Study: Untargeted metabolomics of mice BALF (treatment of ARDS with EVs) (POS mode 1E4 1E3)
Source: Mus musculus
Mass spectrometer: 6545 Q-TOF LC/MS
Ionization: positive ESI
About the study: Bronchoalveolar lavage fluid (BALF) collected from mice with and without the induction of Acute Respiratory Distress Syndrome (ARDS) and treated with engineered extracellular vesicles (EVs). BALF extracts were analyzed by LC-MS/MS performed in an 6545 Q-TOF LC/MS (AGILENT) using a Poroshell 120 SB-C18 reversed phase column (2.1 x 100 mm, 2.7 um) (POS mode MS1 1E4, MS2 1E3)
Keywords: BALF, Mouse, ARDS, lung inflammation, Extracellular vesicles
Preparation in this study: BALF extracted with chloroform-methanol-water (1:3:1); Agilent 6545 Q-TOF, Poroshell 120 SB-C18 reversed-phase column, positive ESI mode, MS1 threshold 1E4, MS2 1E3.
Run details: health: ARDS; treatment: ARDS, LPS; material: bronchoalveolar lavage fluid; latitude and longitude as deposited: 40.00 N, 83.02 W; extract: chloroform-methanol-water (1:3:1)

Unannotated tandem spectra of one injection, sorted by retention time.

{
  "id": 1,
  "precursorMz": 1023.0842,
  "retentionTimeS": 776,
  "peakList": [[818.805,6],[1023.084,999]]
}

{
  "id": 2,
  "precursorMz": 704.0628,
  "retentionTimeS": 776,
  "peakList": [[133.085,8],[615.137,5],[664.843,5],[668.735,5],[689.396,5],[689.714,8],[701.078,13],[704.062,999]]
}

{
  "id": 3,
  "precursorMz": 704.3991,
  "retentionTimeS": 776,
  "peakList": [[320.186,5],[615.848,10],[677.758,15],[689.367,11],[699.343,6],[700.520,14],[701.372,14],[701.766,14],[702.009,14],[704.399,999]]
}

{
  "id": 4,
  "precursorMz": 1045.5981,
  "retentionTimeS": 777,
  "peakList": [[1044.602,14],[1045.096,999],[1045.336,12],[1045.423,10],[1045.599,717],[1045.850,12],[1045.965,9],[1046.013,6]]
}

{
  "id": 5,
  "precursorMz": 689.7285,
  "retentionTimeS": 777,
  "peakList": [[87.043,15],[89.060,14],[166.087,20],[177.112,19],[610.358,13],[667.611,19],[675.173,19],[684.054,19],[687.861,19],[689.728,999]]
}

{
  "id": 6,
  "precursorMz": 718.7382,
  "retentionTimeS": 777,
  "peakList": [[93.028,8],[521.287,11],[580.425,12],[659.736,15],[693.530,15],[715.163,6],[718.739,999]]
}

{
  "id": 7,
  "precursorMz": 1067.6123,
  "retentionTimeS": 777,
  "peakList": [[1065.825,13],[1067.611,999]]
}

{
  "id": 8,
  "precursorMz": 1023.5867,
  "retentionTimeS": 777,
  "peakList": [[1015.530,20],[1020.890,20],[1023.587,999]]
}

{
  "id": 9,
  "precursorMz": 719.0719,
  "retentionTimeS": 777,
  "peakList": [[295.165,11],[698.905,14],[712.408,6],[714.700,15],[719.072,999]]
}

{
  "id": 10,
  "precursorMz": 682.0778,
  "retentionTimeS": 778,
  "peakList": [[87.041,16],[102.070,20],[177.113,18],[267.174,14],[276.154,19],[367.858,15],[419.257,22],[485.290,28],[680.162,26],[682.078,999]]
}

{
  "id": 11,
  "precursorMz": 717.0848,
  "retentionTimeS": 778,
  "peakList": [[221.125,18],[250.804,17],[701.555,18],[702.797,16],[708.815,18],[709.535,18],[711.402,20],[711.742,20],[715.490,20],[717.084,999]]
}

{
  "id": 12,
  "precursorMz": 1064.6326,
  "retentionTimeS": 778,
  "peakList": [[175.094,5],[716.904,7],[1061.443,19],[1064.633,999]]
}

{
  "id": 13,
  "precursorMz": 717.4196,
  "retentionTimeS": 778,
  "peakList": [[177.110,15],[232.131,13],[542.525,10],[697.072,10],[704.926,14],[706.934,12],[712.301,15],[714.203,16],[714.929,16],[717.420,999]]
}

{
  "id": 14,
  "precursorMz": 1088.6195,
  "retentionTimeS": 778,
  "peakList": [[143.877,12],[156.849,8],[1077.966,14],[1085.207,16],[1088.621,999]]
}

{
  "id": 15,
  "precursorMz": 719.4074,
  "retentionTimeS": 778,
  "peakList": [[243.153,11],[408.236,9],[707.910,18],[710.147,18],[715.945,20],[719.406,999]]
}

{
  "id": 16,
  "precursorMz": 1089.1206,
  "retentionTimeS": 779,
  "peakList": [[1088.193,8],[1088.253,7],[1088.621,688],[1088.901,6],[1088.952,9],[1089.123,999],[1089.445,9],[1089.519,6]]
}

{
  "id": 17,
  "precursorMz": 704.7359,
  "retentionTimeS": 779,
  "peakList": [[166.088,23],[243.153,18],[298.166,15],[301.834,15],[566.744,19],[694.926,22],[700.768,22],[700.896,25],[702.969,15],[704.736,999]]
}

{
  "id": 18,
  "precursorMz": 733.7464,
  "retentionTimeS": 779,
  "peakList": [[683.987,11],[712.747,6],[721.555,14],[726.943,8],[730.404,5],[731.477,18],[733.748,999]]
}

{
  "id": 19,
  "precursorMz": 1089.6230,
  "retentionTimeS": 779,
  "peakList": [[956.081,12],[1031.198,14],[1077.794,13],[1086.177,14],[1087.616,8],[1089.624,999]]
}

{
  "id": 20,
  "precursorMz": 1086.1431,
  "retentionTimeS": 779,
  "peakList": [[133.084,9],[287.145,6],[309.187,6],[1084.593,17],[1086.141,999]]
}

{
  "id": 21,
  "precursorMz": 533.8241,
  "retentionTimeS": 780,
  "peakList": [[177.107,21],[199.122,36],[243.151,45],[265.167,26],[287.173,23],[324.201,25],[397.240,23],[441.278,27],[528.795,22],[533.824,999]]
}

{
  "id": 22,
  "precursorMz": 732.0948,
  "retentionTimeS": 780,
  "peakList": [[199.097,12],[663.602,17],[698.087,12],[703.228,16],[707.318,14],[713.262,11],[716.717,11],[727.430,14],[729.412,17],[732.093,999]]
}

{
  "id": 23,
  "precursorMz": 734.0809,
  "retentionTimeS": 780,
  "peakList": [[652.393,20],[726.727,13],[727.413,16],[731.016,22],[731.619,32],[731.814,20],[731.991,20],[732.293,18],[732.456,20],[734.079,999]]
}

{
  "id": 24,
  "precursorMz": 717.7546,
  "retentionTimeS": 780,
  "peakList": [[89.059,27],[144.073,9],[177.114,13],[188.103,32],[455.509,10],[650.902,9],[705.202,21],[709.850,21],[715.933,21],[717.755,999]]
}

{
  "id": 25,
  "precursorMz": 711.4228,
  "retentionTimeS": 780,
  "peakList": [[155.099,24],[177.109,23],[210.120,31],[489.762,17],[667.401,16],[674.823,25],[705.912,17],[706.889,25],[709.273,29],[711.419,999]]
}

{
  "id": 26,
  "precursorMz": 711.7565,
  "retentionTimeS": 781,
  "peakList": [[102.068,26],[199.124,26],[221.138,26],[548.761,26],[675.061,26],[700.587,26],[705.386,26],[707.073,26],[707.930,26],[711.756,999]]
}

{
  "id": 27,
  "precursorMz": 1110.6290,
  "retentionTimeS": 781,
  "peakList": [[101.132,6],[1068.795,7],[1084.697,10],[1107.361,14],[1110.632,999]]
}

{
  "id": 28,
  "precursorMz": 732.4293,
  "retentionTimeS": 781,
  "peakList": [[89.058,24],[708.023,20],[724.933,19],[726.419,23],[726.742,23],[727.058,20],[728.518,19],[729.445,21],[730.302,20],[732.428,999]]
}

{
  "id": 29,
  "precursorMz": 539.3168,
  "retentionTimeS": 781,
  "peakList": [[133.090,27],[243.146,25],[252.171,24],[287.181,22],[314.665,19],[345.866,29],[397.237,17],[527.060,25],[534.077,32],[539.319,999]]
}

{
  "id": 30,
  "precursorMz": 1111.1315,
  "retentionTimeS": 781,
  "peakList": [[1031.773,5],[1111.134,999]]
}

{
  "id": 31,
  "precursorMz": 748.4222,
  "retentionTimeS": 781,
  "peakList": [[489.973,13],[685.057,13],[707.659,16],[717.746,16],[732.736,12],[740.204,16],[743.025,16],[744.504,16],[744.792,15],[748.421,999]]
}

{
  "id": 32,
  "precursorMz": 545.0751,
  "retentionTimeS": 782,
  "peakList": [[89.060,19],[133.087,34],[155.097,14],[177.111,19],[221.140,19],[243.150,31],[309.194,16],[331.198,14],[338.871,15],[545.076,999]]
}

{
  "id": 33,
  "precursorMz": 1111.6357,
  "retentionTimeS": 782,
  "peakList": [[1103.964,13],[1111.636,999]]
}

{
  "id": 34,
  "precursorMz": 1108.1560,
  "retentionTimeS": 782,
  "peakList": [[671.380,8],[1103.312,11],[1104.802,20],[1106.618,21],[1108.156,999]]
}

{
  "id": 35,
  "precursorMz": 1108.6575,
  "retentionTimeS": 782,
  "peakList": [[115.056,8],[177.111,24],[221.138,9],[565.012,10],[833.465,5],[954.398,5],[1092.480,6],[1104.285,8],[1105.868,9],[1108.656,999]]
}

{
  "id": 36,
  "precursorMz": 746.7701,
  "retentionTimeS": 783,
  "peakList": [[634.378,19],[712.319,19],[734.348,19],[738.850,19],[739.974,19],[741.218,19],[743.892,19],[744.574,19],[744.927,19],[746.769,999]]
}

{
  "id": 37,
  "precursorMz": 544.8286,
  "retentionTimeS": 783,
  "peakList": [[133.085,37],[177.112,35],[221.141,22],[265.165,62],[338.878,21],[397.237,28],[425.251,21],[499.968,25],[539.812,39],[544.830,999]]
}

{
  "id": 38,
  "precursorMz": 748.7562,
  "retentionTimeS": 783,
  "peakList": [[743.508,17],[743.677,13],[743.770,17],[745.107,17],[745.449,17],[745.678,16],[746.294,18],[746.527,17],[747.073,17],[748.757,999]]
}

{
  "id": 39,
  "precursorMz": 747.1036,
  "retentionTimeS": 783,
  "peakList": [[265.142,18],[553.851,16],[697.146,22],[727.706,21],[740.670,21],[743.180,23],[744.964,22],[745.021,24],[745.443,22],[747.104,999]]
}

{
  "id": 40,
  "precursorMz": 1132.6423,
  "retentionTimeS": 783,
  "peakList": [[1129.939,9],[1132.646,999]]
}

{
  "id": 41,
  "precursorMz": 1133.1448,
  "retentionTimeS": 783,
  "peakList": [[971.082,6],[1062.199,16],[1065.286,16],[1116.455,15],[1128.992,14],[1129.736,16],[1133.146,999]]
}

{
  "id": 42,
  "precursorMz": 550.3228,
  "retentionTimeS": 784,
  "peakList": [[80.052,28],[177.110,29],[199.119,21],[213.795,22],[243.147,20],[303.681,28],[342.198,23],[477.946,23],[534.033,28],[550.325,999]]
}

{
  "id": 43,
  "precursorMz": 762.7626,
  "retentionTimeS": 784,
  "peakList": [[265.164,7],[584.324,7],[684.869,13],[749.838,16],[754.185,16],[755.433,16],[760.494,16],[760.869,18],[761.104,18],[762.762,999]]
}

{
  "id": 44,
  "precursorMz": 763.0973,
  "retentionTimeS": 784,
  "peakList": [[210.116,13],[256.739,13],[688.583,14],[748.098,11],[751.260,7],[751.989,14],[759.118,8],[759.279,14],[760.904,15],[763.099,999]]
}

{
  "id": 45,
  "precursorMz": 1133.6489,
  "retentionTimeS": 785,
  "peakList": [[1131.483,17],[1133.651,999]]
}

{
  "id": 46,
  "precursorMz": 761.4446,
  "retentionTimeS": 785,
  "peakList": [[298.163,17],[707.936,16],[749.091,11],[756.168,17],[758.686,16],[758.771,20],[759.115,17],[759.563,19],[759.912,18],[761.443,999]]
}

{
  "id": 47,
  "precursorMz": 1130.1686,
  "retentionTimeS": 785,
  "peakList": [[407.248,5],[419.213,7],[1017.278,8],[1094.303,6],[1126.820,18],[1130.168,999]]
}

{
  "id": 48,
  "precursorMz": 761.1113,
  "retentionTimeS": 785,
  "peakList": [[419.725,15],[573.538,15],[689.843,20],[731.947,19],[743.111,14],[756.144,19],[759.318,27],[759.411,23],[759.497,21],[761.109,999]]
}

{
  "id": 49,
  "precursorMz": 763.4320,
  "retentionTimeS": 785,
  "peakList": [[677.224,14],[747.476,10],[754.443,15],[759.358,22],[759.574,22],[761.201,22],[761.296,33],[761.514,11],[761.899,22],[763.432,999]]
}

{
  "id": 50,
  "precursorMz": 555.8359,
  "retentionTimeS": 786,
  "peakList": [[73.028,22],[89.060,41],[221.135,33],[243.152,39],[353.202,22],[382.904,22],[442.014,23],[512.076,24],[551.304,24],[555.833,999]]
}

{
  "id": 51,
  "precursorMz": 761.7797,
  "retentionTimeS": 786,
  "peakList": [[235.796,25],[353.191,24],[738.732,24],[755.780,27],[758.521,29],[760.023,24],[760.051,35],[760.103,44],[760.275,25],[761.778,999]]
}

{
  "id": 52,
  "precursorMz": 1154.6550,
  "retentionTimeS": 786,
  "peakList": [[650.068,14],[1055.210,14],[1154.657,999]]
}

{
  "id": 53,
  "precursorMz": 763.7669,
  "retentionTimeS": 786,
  "peakList": [[593.268,22],[731.397,24],[756.076,26],[757.812,32],[759.651,26],[759.999,26],[761.177,26],[762.182,39],[762.263,31],[763.768,999]]
}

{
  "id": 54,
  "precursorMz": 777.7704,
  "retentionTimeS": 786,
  "peakList": [[753.046,17],[759.098,18],[762.554,18],[764.394,17],[767.870,18],[773.765,21],[774.040,17],[774.935,19],[775.447,18],[777.771,999]]
}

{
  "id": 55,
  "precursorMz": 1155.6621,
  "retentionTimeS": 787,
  "peakList": [[559.919,10],[1078.744,19],[1150.551,15],[1153.056,15],[1153.468,13],[1155.662,999]]
}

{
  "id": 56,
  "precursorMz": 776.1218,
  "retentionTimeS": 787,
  "peakList": [[236.128,19],[766.788,20],[768.061,19],[768.838,20],[769.204,20],[770.450,20],[773.225,20],[773.434,20],[774.401,19],[776.119,999]]
}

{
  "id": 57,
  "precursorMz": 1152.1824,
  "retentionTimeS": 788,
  "peakList": [[70.028,7],[1012.912,6],[1024.616,10],[1148.591,7],[1150.527,6],[1152.180,999]]
}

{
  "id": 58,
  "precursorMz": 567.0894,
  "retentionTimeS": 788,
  "peakList": [[117.089,14],[177.111,19],[199.126,42],[243.149,46],[287.182,17],[309.212,13],[372.694,13],[560.378,22],[563.731,22],[567.087,999]]
}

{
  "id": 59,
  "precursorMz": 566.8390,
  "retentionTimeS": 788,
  "peakList": [[80.053,19],[102.069,54],[133.083,19],[177.112,27],[221.139,19],[243.154,19],[309.189,28],[507.294,24],[555.813,20],[566.840,999]]
}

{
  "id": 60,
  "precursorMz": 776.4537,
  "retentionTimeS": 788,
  "peakList": [[73.064,20],[254.144,22],[531.678,25],[606.847,24],[741.108,22],[767.806,25],[771.336,25],[772.979,26],[773.897,25],[776.454,999]]
}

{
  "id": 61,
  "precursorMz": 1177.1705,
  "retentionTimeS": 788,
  "peakList": [[1095.990,7],[1096.034,6],[1142.175,23],[1142.275,8],[1163.598,10],[1171.170,7],[1174.899,23],[1174.960,6],[1177.173,999]]
}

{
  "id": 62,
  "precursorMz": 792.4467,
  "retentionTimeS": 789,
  "peakList": [[773.588,19],[777.384,19],[780.317,19],[782.775,19],[786.189,19],[789.446,39],[790.316,23],[790.751,56],[790.823,35],[792.447,999]]
}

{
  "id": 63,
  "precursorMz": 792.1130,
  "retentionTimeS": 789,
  "peakList": [[732.495,19],[753.909,17],[770.435,19],[781.623,12],[786.860,19],[790.303,11],[790.482,19],[790.560,21],[790.613,24],[792.113,999]]
}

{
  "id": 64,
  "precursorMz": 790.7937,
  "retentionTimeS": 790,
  "peakList": [[309.170,22],[737.518,23],[767.900,23],[783.749,22],[785.246,23],[787.139,23],[788.334,23],[788.985,23],[789.273,23],[790.794,999]]
}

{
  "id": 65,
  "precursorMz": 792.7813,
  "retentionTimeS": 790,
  "peakList": [[426.212,23],[774.784,19],[788.535,23],[789.232,24],[789.617,23],[790.375,23],[790.942,22],[791.055,37],[791.138,32],[792.781,999]]
}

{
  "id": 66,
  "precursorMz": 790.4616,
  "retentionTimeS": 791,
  "peakList": [[779.897,26],[784.020,19],[784.358,26],[785.240,21],[787.470,26],[787.869,26],[787.959,30],[788.123,28],[788.401,27],[790.461,999]]
}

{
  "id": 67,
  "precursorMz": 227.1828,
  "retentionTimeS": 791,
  "peakList": [[81.071,30],[96.090,15],[191.136,31],[194.969,37],[208.978,38],[209.170,78],[209.255,25],[227.183,999]]
}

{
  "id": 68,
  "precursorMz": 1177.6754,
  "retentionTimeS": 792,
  "peakList": [[622.326,18],[931.580,34],[931.633,10],[1132.167,34],[1167.112,16],[1168.859,33],[1170.793,21],[1172.626,34],[1174.180,16],[1177.675,999]]
}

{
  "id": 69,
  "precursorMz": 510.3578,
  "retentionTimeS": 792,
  "peakList": [[266.173,292],[267.176,241],[361.746,6],[407.382,39],[454.379,6],[461.667,7],[500.882,40],[510.355,999]]
}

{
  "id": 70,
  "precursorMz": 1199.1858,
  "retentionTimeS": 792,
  "peakList": [[90.063,8],[698.731,13],[1162.900,10],[1188.745,5],[1191.649,9],[1197.305,24],[1199.188,999]]
}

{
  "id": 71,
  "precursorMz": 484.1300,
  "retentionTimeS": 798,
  "peakList": [[175.092,36],[177.113,9],[219.075,16],[332.088,8],[427.815,11],[450.251,11],[458.050,29],[474.654,7],[480.092,34],[484.129,999]]
}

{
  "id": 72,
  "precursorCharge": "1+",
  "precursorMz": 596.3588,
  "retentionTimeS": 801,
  "peakList": [[105.070,999],[129.053,94],[203.104,104],[210.186,331],[228.195,114],[231.103,100],[249.113,112],[265.105,60],[532.116,60],[586.702,96]]
}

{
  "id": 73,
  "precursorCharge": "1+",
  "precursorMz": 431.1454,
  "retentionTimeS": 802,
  "peakList": [[105.069,999],[135.002,147],[161.017,177],[183.041,506],[191.030,207],[225.050,773],[233.055,172],[237.050,148],[251.065,143],[261.067,181]]
}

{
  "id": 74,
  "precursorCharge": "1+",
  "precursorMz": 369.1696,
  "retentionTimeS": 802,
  "peakList": [[57.033,164],[69.032,166],[79.054,297],[91.072,167],[101.111,168],[105.070,999],[246.886,150],[258.815,118],[318.137,182],[351.154,130]]
}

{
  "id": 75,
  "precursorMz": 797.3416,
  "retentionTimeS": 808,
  "peakList": [[410.169,152],[790.162,151],[791.608,150],[791.741,164],[793.810,154],[794.736,164],[795.237,209],[795.388,163],[795.484,171],[797.338,999]]
}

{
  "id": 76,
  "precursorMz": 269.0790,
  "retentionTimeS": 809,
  "peakList": [[55.052,28],[100.110,63],[223.026,46],[236.946,230],[236.979,111],[237.016,42],[237.046,33],[237.131,24],[250.963,14],[269.078,999]]
}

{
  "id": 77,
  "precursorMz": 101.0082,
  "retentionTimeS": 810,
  "peakList": [[57.017,24],[57.067,21],[68.982,348],[72.936,115],[101.008,999]]
}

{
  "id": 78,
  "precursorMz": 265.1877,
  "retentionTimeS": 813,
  "peakList": [[144.992,23],[201.006,18],[202.997,17],[232.959,40],[232.971,30],[233.028,13],[233.963,13],[265.188,999]]
}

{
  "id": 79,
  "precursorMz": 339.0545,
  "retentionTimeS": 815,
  "peakList": [[300.909,34],[307.141,31],[307.178,28],[307.193,32],[309.678,38],[312.897,38],[321.106,30],[321.136,32],[323.839,39],[339.055,999]]
}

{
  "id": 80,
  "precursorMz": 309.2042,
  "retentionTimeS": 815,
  "peakList": [[181.045,49],[195.100,25],[210.907,23],[276.905,26],[276.956,86],[276.998,23],[277.925,42],[282.937,24],[296.852,62],[309.204,999]]
}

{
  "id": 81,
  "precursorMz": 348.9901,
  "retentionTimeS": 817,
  "peakList": [[90.086,24],[284.913,22],[295.222,31],[296.907,37],[317.040,30],[318.161,23],[325.894,63],[330.938,17],[333.062,43],[348.991,999]]
}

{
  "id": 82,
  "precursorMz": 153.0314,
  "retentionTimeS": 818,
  "peakList": [[69.068,66],[88.953,108],[104.956,203],[120.980,185],[121.006,126],[121.043,203],[135.025,125],[137.020,90],[144.071,171],[153.030,999]]
}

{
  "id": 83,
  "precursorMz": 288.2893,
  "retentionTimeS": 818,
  "peakList": [[60.042,22],[60.083,33],[238.126,34],[246.975,73],[249.061,34],[253.142,23],[255.913,36],[271.192,41],[271.232,26],[288.292,999]]
}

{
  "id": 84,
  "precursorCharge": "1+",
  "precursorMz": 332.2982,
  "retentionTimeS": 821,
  "peakList": [[114.071,149],[244.922,39],[256.263,131],[269.101,78],[282.259,999],[296.244,40],[300.056,43],[303.931,41],[314.285,37],[332.296,857]]
}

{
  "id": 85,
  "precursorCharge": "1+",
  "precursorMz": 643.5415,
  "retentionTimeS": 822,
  "peakList": [[274.274,183],[281.259,73],[282.260,999],[284.265,55],[326.268,301],[344.279,47],[369.277,114],[370.275,587],[581.525,57],[607.522,509]]
}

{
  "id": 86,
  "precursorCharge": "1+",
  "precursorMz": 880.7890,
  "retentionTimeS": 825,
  "peakList": [[281.261,139],[282.260,999],[283.260,123],[326.287,177],[455.943,104],[457.075,111],[581.521,260],[607.515,175],[862.780,131],[880.793,249]]
}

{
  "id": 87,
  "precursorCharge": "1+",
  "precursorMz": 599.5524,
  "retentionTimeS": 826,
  "peakList": [[114.068,40],[281.261,54],[282.260,999],[283.264,31],[300.288,75],[301.287,31],[325.289,22],[326.287,333],[327.288,21],[599.555,592]]
}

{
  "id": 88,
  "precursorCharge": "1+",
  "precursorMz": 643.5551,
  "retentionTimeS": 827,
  "peakList": [[114.072,47],[256.263,52],[274.276,76],[282.260,187],[325.290,97],[326.286,999],[344.296,125],[370.277,84],[607.520,73],[625.552,71]]
}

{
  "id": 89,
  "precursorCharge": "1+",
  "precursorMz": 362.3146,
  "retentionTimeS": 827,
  "peakList": [[132.099,200],[146.118,91],[172.115,74],[190.128,97],[256.264,794],[257.269,90],[300.291,999],[318.303,68],[326.284,109],[344.297,698]]
}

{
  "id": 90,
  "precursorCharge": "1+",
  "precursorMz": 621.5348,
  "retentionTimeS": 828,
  "peakList": [[82.063,52],[83.050,80],[113.058,95],[144.075,49],[155.098,62],[215.145,53],[322.255,140],[371.219,44],[479.804,70],[621.536,999]]
}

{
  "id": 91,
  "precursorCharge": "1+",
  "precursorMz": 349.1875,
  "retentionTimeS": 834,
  "peakList": [[163.072,243],[239.130,457],[243.082,302],[246.109,332],[257.137,277],[261.097,999],[271.157,431],[299.147,553],[317.160,784],[349.190,489]]
}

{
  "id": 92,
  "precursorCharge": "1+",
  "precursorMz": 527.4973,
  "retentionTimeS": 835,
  "peakList": [[88.075,72],[228.233,65],[242.248,311],[272.260,100],[280.249,59],[282.261,381],[298.257,338],[315.174,59],[316.267,316],[527.497,999]]
}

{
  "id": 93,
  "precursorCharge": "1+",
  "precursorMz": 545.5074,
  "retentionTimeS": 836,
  "peakList": [[57.068,25],[100.055,26],[148.076,21],[230.246,47],[242.248,26],[298.256,450],[315.265,36],[316.266,999],[521.253,23],[527.498,111]]
}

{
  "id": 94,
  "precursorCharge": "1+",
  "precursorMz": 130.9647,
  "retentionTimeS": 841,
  "peakList": [[53.005,88],[56.941,151],[58.959,104],[72.984,87],[81.960,95],[84.960,999],[86.915,111],[103.046,107],[114.067,104],[121.064,70]]
}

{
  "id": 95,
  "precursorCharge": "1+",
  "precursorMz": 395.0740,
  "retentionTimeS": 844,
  "peakList": [[95.083,552],[111.003,567],[161.090,397],[184.206,526],[186.219,427],[197.115,999],[317.156,713],[344.902,566],[362.999,423],[363.170,628]]
}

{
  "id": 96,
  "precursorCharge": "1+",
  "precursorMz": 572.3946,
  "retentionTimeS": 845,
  "peakList": [[67.016,57],[73.064,58],[81.034,57],[105.070,190],[116.112,57],[121.068,132],[147.067,64],[186.221,999],[230.252,64],[520.942,62]]
}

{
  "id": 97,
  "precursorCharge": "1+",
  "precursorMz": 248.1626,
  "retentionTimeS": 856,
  "peakList": [[126.007,592],[126.915,423],[131.052,389],[158.057,736],[181.924,494],[202.935,549],[212.941,543],[213.025,409],[222.019,745],[248.164,999]]
}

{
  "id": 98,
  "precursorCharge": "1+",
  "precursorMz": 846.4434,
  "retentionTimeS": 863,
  "peakList": [[80.058,27],[119.086,999],[119.136,20],[135.080,251],[281.138,161],[415.211,736],[416.216,34],[808.513,27]]
}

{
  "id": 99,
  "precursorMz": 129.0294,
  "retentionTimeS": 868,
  "peakList": [[56.943,48],[69.035,20],[76.997,57],[84.959,39],[97.004,298],[100.932,154],[109.022,127],[111.044,44],[111.113,17],[129.031,999]]
}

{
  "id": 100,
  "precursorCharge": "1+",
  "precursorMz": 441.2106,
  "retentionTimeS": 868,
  "peakList": [[73.066,81],[89.061,84],[119.087,999],[120.089,80],[133.089,102],[135.081,118],[177.089,66],[205.121,109],[377.184,50],[441.208,261]]
}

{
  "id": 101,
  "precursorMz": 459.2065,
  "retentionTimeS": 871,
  "peakList": [[119.084,520],[236.131,308],[325.103,296],[333.412,224],[395.119,286],[399.812,300],[414.726,330],[427.237,266],[430.408,296],[442.213,999]]
}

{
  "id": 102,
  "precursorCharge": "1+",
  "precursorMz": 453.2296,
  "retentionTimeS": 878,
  "peakList": [[124.082,217],[227.059,103],[229.002,101],[295.101,869],[351.165,999],[376.347,102],[397.165,350],[399.825,108],[407.228,692],[453.232,475]]
}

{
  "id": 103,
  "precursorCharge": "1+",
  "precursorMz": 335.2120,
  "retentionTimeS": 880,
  "peakList": [[78.980,458],[84.960,588],[90.974,530],[115.076,833],[193.125,541],[199.146,465],[257.973,737],[277.175,454],[317.170,999],[317.211,840]]
}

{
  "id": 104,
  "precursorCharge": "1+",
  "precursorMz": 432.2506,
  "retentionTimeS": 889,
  "peakList": [[98.984,375],[112.974,93],[119.086,202],[135.081,85],[160.043,83],[175.085,122],[208.954,76],[331.132,999],[387.194,553],[396.211,90]]
}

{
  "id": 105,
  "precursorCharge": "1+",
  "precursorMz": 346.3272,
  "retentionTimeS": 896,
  "peakList": [[140.114,34],[163.045,42],[183.169,35],[226.215,180],[227.220,560],[269.114,53],[284.292,126],[286.257,76],[310.292,120],[346.331,999]]
}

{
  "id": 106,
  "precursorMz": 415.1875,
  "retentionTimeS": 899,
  "peakList": [[119.085,395],[281.142,162],[340.354,94],[351.072,94],[351.251,145],[383.158,999],[383.261,167],[397.329,167],[398.889,316],[405.448,104]]
}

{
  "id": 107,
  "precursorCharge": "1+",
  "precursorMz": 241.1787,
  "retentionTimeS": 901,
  "peakList": [[71.047,103],[81.031,999],[109.087,49],[110.071,178],[139.073,74],[166.938,67],[176.951,77],[176.988,63],[215.020,63],[241.180,93]]
}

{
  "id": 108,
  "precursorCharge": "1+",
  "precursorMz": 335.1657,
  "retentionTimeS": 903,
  "peakList": [[69.071,954],[133.082,321],[149.095,385],[155.119,357],[165.128,363],[169.104,550],[172.042,855],[201.044,999],[221.885,606],[303.016,505]]
}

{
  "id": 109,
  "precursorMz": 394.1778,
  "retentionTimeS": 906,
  "peakList": [[195.125,24],[219.172,15],[291.195,17],[347.856,16],[362.136,35],[376.210,21],[377.066,46],[378.043,18],[379.079,32],[394.178,999]]
}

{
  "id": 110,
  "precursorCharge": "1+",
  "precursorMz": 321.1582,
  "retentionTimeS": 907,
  "peakList": [[70.075,569],[81.053,182],[84.962,223],[89.056,210],[151.075,104],[184.962,157],[253.011,282],[256.153,300],[264.068,271],[321.157,999]]
}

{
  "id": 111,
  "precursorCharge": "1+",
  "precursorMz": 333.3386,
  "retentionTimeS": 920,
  "peakList": [[58.065,51],[59.069,9],[91.055,170],[91.100,5],[92.059,42],[240.270,73],[241.273,145],[333.338,999]]
}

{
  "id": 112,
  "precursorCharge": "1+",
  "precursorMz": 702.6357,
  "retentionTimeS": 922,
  "peakList": [[58.064,43],[91.055,28],[240.269,39],[241.268,28],[332.332,831],[333.335,999],[334.339,121]]
}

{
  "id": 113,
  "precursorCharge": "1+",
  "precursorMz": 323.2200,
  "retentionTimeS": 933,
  "peakList": [[116.002,87],[121.066,91],[123.011,81],[153.126,128],[163.038,77],[190.014,133],[193.048,98],[259.140,285],[274.021,110],[291.193,999]]
}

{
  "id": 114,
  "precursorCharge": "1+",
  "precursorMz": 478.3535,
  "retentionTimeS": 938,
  "peakList": [[88.075,21],[119.084,35],[149.024,248],[249.108,31],[256.263,999],[478.354,392]]
}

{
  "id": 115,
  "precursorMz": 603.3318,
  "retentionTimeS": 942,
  "peakList": [[291.195,236],[291.230,176],[291.877,59],[335.127,999],[335.257,45],[336.123,48],[351.204,34],[539.179,63],[596.854,68],[603.328,963]]
}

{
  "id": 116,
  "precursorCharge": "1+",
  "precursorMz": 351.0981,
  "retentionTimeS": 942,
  "peakList": [[95.085,670],[130.980,555],[263.067,519],[287.130,774],[288.272,771],[289.216,895],[301.201,639],[319.101,999],[319.229,548],[322.315,574]]
}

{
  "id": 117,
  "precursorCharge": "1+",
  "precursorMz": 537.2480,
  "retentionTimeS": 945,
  "peakList": [[80.047,114],[113.020,57],[123.040,56],[182.154,64],[199.059,48],[518.463,72],[519.212,49],[519.416,53],[522.032,55],[537.245,999]]
}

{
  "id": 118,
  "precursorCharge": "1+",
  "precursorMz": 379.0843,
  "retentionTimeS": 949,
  "peakList": [[118.942,38],[143.054,42],[149.023,38],[191.017,46],[204.956,124],[216.999,999],[235.009,390],[248.950,455],[291.073,592],[347.134,361]]
}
